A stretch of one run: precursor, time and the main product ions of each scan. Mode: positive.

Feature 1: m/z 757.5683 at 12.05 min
- 757.569:999
- 645.446:193
- 515.380:186
- 431.251:128
- 646.445:106
- 432.237:93
- 319.129:57
- 355.068:53
- 561.396:45
- 225.040:42

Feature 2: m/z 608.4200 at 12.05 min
- 608.422:999
- 605.422:193
- 606.436:92
- 284.243:55
- 600.391:52
- 606.375:36
- 574.553:31

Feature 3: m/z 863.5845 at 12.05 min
- 863.585:999
- 861.565:976
- 311.115:402
- 801.557:216
- 351.113:203
- 293.106:174
- 309.095:171
- 287.094:165
- 803.561:151
- 333.098:139

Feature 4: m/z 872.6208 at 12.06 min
- 872.623:999
- 870.597:354
- 420.198:118
- 324.116:117
- 286.252:114
- 323.116:106
- 700.476:94
- 761.497:80
- 362.164:79
- 229.804:75

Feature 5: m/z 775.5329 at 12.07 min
- 775.534:999
- 663.407:247
- 664.412:57
- 720.481:55
- 717.521:55
- 665.422:50
- 184.075:35
- 391.284:33
- 773.583:32
- 773.664:32

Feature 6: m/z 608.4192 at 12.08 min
- 608.420:999
- 605.425:117
- 606.424:79

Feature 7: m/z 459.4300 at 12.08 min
- 459.432:999
- 441.418:536
- 442.427:180
- 275.244:172
- 457.350:137
- 443.434:134
- 329.297:112
- 301.271:109
- 149.113:107
- 289.266:95

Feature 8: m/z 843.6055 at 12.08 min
- 843.606:999
- 761.602:140
- 784.588:119
- 731.474:118
- 783.586:92
- 840.573:74
- 649.480:68
- 671.457:63
- 762.615:61
- 841.637:57

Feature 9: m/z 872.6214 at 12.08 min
- 872.620:999
- 870.609:373
- 323.111:188
- 815.560:127
- 812.595:115
- 362.169:102
- 203.108:74
- 274.737:66
- 334.164:64
- 380.172:63

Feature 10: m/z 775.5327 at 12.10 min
- 775.531:999
- 663.405:172
- 664.411:123
- 267.087:67
- 335.223:53
- 720.477:49
- 665.416:48
- 285.094:46
- 717.527:40
- 268.092:37

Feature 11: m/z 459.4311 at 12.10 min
- 459.428:999
- 441.422:392
- 442.423:223
- 316.276:129
- 275.249:106
- 457.275:99
- 129.982:85
- 135.090:83
- 344.314:83
- 443.428:75

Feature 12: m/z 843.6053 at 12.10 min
- 843.605:999
- 783.577:150
- 731.482:119
- 761.602:119
- 785.585:95
- 762.603:94
- 415.291:89
- 307.206:78
- 547.436:69
- 840.673:65

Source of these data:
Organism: Tunicata
MS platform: Bruker Maxis qTOF
Study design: Extracts of South African tunicates were profiled by LC-MS/MS for molecular networking. The runs are individual collected specimens with no designed comparison.
Preparation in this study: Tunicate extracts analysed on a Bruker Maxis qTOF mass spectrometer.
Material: tunicate extract
Method: Bruker Maxis qTOF
Setting: South Africa marine collection
Study: South African Tunicate Collection
Repository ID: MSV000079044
